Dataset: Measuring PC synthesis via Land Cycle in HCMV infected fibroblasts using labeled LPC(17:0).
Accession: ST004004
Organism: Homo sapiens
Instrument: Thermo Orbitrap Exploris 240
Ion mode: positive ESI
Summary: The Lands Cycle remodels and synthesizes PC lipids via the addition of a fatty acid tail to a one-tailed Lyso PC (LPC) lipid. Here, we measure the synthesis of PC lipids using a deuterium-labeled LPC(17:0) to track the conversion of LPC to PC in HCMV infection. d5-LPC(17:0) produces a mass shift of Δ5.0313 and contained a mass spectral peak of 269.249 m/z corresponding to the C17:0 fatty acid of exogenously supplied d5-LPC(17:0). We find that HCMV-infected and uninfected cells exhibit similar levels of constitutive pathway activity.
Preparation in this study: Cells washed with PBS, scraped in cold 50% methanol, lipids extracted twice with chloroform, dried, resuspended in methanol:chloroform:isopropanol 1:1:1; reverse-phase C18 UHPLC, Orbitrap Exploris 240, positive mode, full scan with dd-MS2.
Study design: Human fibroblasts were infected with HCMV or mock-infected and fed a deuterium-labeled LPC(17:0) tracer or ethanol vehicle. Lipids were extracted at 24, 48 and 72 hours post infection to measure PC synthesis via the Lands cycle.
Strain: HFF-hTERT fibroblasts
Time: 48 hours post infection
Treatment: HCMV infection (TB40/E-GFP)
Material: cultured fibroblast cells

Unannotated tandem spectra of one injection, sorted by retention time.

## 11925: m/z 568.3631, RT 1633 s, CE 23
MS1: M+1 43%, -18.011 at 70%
MZ;INTENSITY
90.9783;77
127.9673;68
142.9448;65
164.9470;72
228.9629;100

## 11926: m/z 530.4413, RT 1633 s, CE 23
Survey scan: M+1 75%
MZ;INTENSITY
64.9665;79
97.0145;100
100.0536;81
272.1148;81
304.8469;79
344.4174;83

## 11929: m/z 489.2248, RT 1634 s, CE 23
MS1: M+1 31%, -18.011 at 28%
MZ;INTENSITY
80.9476;1
88.9781;1
228.9624;4
356.7587;1
377.1887;4
392.1678;1
433.2504;3
479.9428;1
489.2251;100

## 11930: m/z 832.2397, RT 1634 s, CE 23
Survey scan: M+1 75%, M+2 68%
MZ;INTENSITY
131.9033;7
133.0859;7
202.0893;12
203.0397;7
221.0840;10
239.0957;12
281.0508;15
299.0624;26
305.1567;8
355.0696;100
359.0288;16
415.0360;17
429.0893;18
503.1110;9
793.1931;6

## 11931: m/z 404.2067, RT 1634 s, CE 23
MZ;INTENSITY
57.8096;88
60.5144;94
73.4843;91
77.4975;98
87.4125;87
235.1729;100

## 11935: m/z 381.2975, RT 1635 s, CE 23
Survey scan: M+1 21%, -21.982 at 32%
MZ;INTENSITY
71.0500;1
81.9944;1
91.0415;1
116.9486;1
195.8582;1
279.8173;1
296.3279;1
306.6665;1
381.2974;100

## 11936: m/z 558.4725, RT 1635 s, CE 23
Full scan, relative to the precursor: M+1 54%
MZ;INTENSITY
59.9316;79
107.9990;85
133.0864;100
148.9608;100
271.7514;75
324.2371;79

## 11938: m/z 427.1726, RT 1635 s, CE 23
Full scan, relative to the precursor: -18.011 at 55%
MZ;INTENSITY
298.2728;4
299.8598;5
371.2224;11
427.1728;100

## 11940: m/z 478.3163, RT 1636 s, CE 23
MZ;INTENSITY
52.6490;92
54.9840;100
64.9318;78
146.9101;77
180.2588;74
310.6294;84
313.6045;78
329.5908;68

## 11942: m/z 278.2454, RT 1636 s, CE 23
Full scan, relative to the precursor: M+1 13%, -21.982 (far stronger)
MZ;INTENSITY
51.9667;15
98.0452;14
251.1577;15
278.2459;100

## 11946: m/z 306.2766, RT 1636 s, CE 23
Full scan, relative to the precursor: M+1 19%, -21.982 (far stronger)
MZ;INTENSITY
210.9925;3
228.9595;4
228.9723;4
306.2765;100

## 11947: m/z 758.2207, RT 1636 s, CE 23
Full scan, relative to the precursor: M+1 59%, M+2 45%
MZ;INTENSITY
90.9789;5
149.0449;15
167.0554;10
184.0735;11
221.0844;21
223.0629;6
225.0431;15
239.0952;17
242.1273;5
281.0508;48
295.1035;11
299.0616;100
300.7153;5
341.0187;19
355.0701;43
359.0294;35
415.0363;47
429.0886;74
503.1077;57
631.4670;5
682.5734;5
758.2191;9

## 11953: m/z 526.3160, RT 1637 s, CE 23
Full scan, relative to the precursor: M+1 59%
MZ;INTENSITY
58.9536;57
74.0283;57
88.0145;50
168.2099;52
199.8282;67
206.9816;58
220.9856;55
233.0229;67
327.2018;100
441.2231;67

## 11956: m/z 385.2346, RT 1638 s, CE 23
MZ;INTENSITY
57.9384;11
84.9717;9
251.3053;9
320.1786;10
335.0291;10
385.2348;100

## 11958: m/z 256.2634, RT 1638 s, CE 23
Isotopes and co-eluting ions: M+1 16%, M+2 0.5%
MZ;INTENSITY
256.2630;100

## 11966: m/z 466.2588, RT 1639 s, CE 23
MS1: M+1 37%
MZ;INTENSITY
50.0432;71
56.0659;66
84.0030;66
207.7928;88
228.9688;100
262.7299;64

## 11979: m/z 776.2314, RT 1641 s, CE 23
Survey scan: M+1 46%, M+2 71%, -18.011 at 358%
MZ;INTENSITY
82.8773;17
94.9543;17
107.9669;20
177.0465;20
183.1550;17
184.0732;100
228.9634;25
287.7268;18
304.3520;16
330.3508;16
355.0702;22
371.1016;18
488.9683;16
591.5343;47
627.1829;17

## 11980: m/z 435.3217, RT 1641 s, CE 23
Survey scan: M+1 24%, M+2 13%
MZ;INTENSITY
71.0505;15
75.0785;15
79.0330;15
79.9169;15
202.0777;100
276.8205;17
414.0044;17

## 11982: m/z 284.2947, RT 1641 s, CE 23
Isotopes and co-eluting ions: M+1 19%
MZ;INTENSITY
202.0777;1
284.2946;100

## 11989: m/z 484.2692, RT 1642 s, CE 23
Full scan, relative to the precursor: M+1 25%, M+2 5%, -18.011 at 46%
MZ;INTENSITY
104.8816;7
117.0513;7
228.9658;18
349.1861;7
355.2135;7
399.1790;8
467.3548;10
484.2751;100

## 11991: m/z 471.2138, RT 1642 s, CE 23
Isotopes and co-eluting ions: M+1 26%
MZ;INTENSITY
86.9933;4
175.9217;3
199.2245;4
228.9608;5
387.2590;4
405.3210;5
471.2140;100

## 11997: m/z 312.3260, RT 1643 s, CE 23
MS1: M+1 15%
MZ;INTENSITY
72.9867;2
132.1736;2
142.9703;2
201.7625;2
232.0889;3
272.9839;2
312.3257;100

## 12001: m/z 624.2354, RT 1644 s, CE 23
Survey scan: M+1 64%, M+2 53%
MZ;INTENSITY
69.0173;51
127.8802;64
162.1693;57
228.9699;100
387.0140;68
398.1957;66
413.3735;65
574.4026;66

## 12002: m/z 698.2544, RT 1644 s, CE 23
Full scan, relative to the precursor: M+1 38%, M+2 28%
MZ;INTENSITY
90.1265;48
110.9858;48
159.1330;52
179.8240;47
221.0831;70
295.1039;100
410.3305;63
453.0567;51
493.8867;48

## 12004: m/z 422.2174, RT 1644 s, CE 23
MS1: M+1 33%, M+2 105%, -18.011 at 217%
MZ;INTENSITY
51.1511;96
67.4930;79
83.7102;94
85.2464;97
95.4985;91
95.9148;89
103.2452;89
228.6694;90
228.9636;88
256.1404;100

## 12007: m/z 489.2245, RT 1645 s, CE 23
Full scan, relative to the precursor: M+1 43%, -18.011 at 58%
MZ;INTENSITY
73.0559;1
154.1139;1
158.0639;1
202.0895;2
228.9602;1
228.9720;2
243.2870;1
288.3440;1
377.1870;7
387.7656;1
400.9836;2
401.3685;1
433.2501;7
489.2252;100

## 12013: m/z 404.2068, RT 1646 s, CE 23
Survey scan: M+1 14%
MZ;INTENSITY
56.0735;47
88.9782;60
149.8536;48
177.0831;52
202.0893;100
228.9660;70

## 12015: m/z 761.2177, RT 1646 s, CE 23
MZ;INTENSITY
162.9427;7
184.0732;100
202.0892;15
228.9644;11
237.0602;7
281.0511;7
299.0617;13
300.0621;8
300.7918;7
301.0591;11
356.0706;8
413.5006;8
432.0858;11
504.1100;7
506.1056;15

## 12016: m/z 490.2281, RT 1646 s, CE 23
MZ;INTENSITY
79.0146;5
86.9531;5
88.9781;6
166.9583;7
202.0893;8
241.2056;6
378.1911;10
434.2577;5
486.5486;5
490.2296;100

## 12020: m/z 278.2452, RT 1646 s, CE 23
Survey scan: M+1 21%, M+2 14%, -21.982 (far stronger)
MZ;INTENSITY
64.9789;15
73.9177;17
97.1151;15
107.1294;15
120.0284;17
149.0234;36
250.0574;17
250.7255;15
278.2453;100

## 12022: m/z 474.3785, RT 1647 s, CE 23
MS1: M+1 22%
MZ;INTENSITY
62.8965;94
65.0010;100
196.0372;96
269.1051;97

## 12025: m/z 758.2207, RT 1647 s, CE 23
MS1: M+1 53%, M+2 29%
MZ;INTENSITY
80.9480;6
149.0451;18
167.0559;10
184.0738;16
221.0846;20
225.0432;10
228.9628;6
239.0945;26
281.0508;47
295.0139;5
295.1029;10
299.0618;100
299.0819;8
341.0189;17
355.0697;52
359.0283;37
415.0356;53
429.0879;70
503.1062;61
517.7304;6
526.2291;6
758.2242;10

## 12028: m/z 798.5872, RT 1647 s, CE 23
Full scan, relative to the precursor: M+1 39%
MZ;INTENSITY
184.0741;74
202.0892;100
207.9994;52
214.1921;49
326.3468;47
393.2094;44
600.2264;57

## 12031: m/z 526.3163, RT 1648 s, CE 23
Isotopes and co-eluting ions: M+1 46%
MZ;INTENSITY
62.8925;46
138.9123;49
139.8927;49
202.0893;100
255.8360;42
259.7440;43
346.8816;45
389.6526;50
420.0999;46
459.2014;69
516.1034;57

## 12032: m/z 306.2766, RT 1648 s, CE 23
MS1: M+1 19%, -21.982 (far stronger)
MZ;INTENSITY
137.9691;14
142.0927;15
232.2697;15
248.7537;15
301.9311;16
306.2763;100

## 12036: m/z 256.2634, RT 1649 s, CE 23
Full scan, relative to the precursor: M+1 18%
MZ;INTENSITY
256.2631;100

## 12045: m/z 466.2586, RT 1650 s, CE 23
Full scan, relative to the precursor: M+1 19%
MZ;INTENSITY
189.0595;89
218.8193;96
275.8944;100
344.4244;83
381.6819;79
447.7658;83

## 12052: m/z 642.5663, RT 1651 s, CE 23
MZ;INTENSITY
72.5523;61
80.5351;60
82.1321;67
105.2254;63
127.5465;70
135.0803;78
191.1062;100
204.3617;77
209.5016;67
227.6908;69
315.8742;70

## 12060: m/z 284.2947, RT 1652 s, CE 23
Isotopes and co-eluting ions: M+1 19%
MZ;INTENSITY
284.2944;100

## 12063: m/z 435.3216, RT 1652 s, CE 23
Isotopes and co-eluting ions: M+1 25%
MZ;INTENSITY
88.9786;82
173.0340;79
184.9147;80
228.9663;100
272.1390;75

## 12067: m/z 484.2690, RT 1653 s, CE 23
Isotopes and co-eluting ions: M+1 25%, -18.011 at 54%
MZ;INTENSITY
60.0663;8
81.0669;7
89.0598;10
115.0392;6
123.8692;7
133.0862;8
151.0078;7
202.0895;14
228.9613;14
228.9742;10
472.3124;8
484.2748;100

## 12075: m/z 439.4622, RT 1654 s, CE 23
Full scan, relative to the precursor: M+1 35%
MZ;INTENSITY
62.0398;45
66.0586;53
86.1229;45
97.9863;46
198.0955;51
228.9634;100
253.7211;40
306.7003;51

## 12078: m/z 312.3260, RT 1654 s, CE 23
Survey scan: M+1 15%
MZ;INTENSITY
87.9655;1
289.7256;1
312.3259;100

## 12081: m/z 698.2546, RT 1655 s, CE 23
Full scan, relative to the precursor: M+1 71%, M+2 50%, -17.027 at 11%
MZ;INTENSITY
96.1006;78
150.1669;74
171.0122;67
221.0846;100
234.0414;73
242.7705;79
305.9785;79
443.2778;78
503.9662;78
624.4260;77
686.2746;70

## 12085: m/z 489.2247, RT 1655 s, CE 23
MZ;INTENSITY
76.0366;2
80.8923;2
88.9781;2
202.0778;10
321.1242;2
377.1878;60
433.2501;70
489.2254;100

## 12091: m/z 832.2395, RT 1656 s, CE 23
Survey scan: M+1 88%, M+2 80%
MZ;INTENSITY
135.8943;7
202.0779;37
221.0854;23
228.9678;12
239.0951;14
281.0517;10
299.0618;36
355.0703;100
415.0367;12
429.0909;10
503.1083;10
596.9556;8
832.2407;8

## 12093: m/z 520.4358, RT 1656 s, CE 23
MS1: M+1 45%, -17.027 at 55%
MZ;INTENSITY
64.9514;13
93.0238;14
124.0453;14
153.0845;15
182.8747;14
202.0778;100
235.0303;15
237.0999;14
461.1119;18

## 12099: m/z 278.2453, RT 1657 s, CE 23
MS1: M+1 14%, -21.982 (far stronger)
MZ;INTENSITY
133.1532;18
135.0414;19
149.0235;20
202.0776;100
228.9646;34
278.2458;79

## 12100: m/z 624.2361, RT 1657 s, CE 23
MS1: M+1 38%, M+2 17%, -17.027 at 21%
MZ;INTENSITY
79.3578;22
79.5920;20
93.4780;21
118.4935;20
124.1891;18
202.0777;100

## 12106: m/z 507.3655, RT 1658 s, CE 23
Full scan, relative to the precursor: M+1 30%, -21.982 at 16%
MZ;INTENSITY
202.0660;7
232.9614;3
249.1291;3
272.2754;3
507.3647;100

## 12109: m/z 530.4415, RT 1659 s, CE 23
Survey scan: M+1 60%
MZ;INTENSITY
79.1147;55
93.9479;54
139.1073;77
164.0922;56
168.8745;55
194.0273;61
228.9673;100
247.3064;49
414.4053;58

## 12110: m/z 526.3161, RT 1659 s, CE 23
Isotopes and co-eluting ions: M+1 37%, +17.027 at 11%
MZ;INTENSITY
60.9911;46
133.0863;53
141.9852;49
202.0893;100
228.9618;63
267.7428;44
275.0504;50
327.2014;59
480.2556;47
486.8318;47
511.4472;40

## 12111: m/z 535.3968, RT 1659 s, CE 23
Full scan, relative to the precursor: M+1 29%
MZ;INTENSITY
109.0968;3
127.8997;5
179.9019;4
490.3152;3
535.3964;100

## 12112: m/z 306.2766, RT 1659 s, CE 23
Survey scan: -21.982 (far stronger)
MZ;INTENSITY
64.9604;14
147.0670;14
179.0467;18
218.0247;15
290.8550;17
306.2755;100

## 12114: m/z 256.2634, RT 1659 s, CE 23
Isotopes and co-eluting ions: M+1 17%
MZ;INTENSITY
256.2631;100

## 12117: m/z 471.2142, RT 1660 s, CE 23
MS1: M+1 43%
MZ;INTENSITY
148.1405;3
175.1305;4
220.0664;3
226.9669;4
245.9650;4
284.7346;5
405.3227;6
471.2144;100

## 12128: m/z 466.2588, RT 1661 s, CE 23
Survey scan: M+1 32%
MZ;INTENSITY
66.9163;79
79.1139;82
120.0222;77
142.8973;87
156.8936;79
177.8409;79
332.1425;100
364.1786;89
372.4571;92
458.2996;96

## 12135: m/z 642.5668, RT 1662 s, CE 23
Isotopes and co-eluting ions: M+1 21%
MZ;INTENSITY
77.0503;70
107.9038;72
141.0067;63
191.1069;89
196.0997;63
228.9579;76
228.9699;100
367.0674;72
458.0542;73

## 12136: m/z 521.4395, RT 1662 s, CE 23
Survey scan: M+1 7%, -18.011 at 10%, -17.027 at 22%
MZ;INTENSITY
123.8507;100
138.1842;87
212.9686;85
286.0911;88
342.7422;78

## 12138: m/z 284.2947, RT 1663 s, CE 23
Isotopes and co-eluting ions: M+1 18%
MZ;INTENSITY
284.2944;100
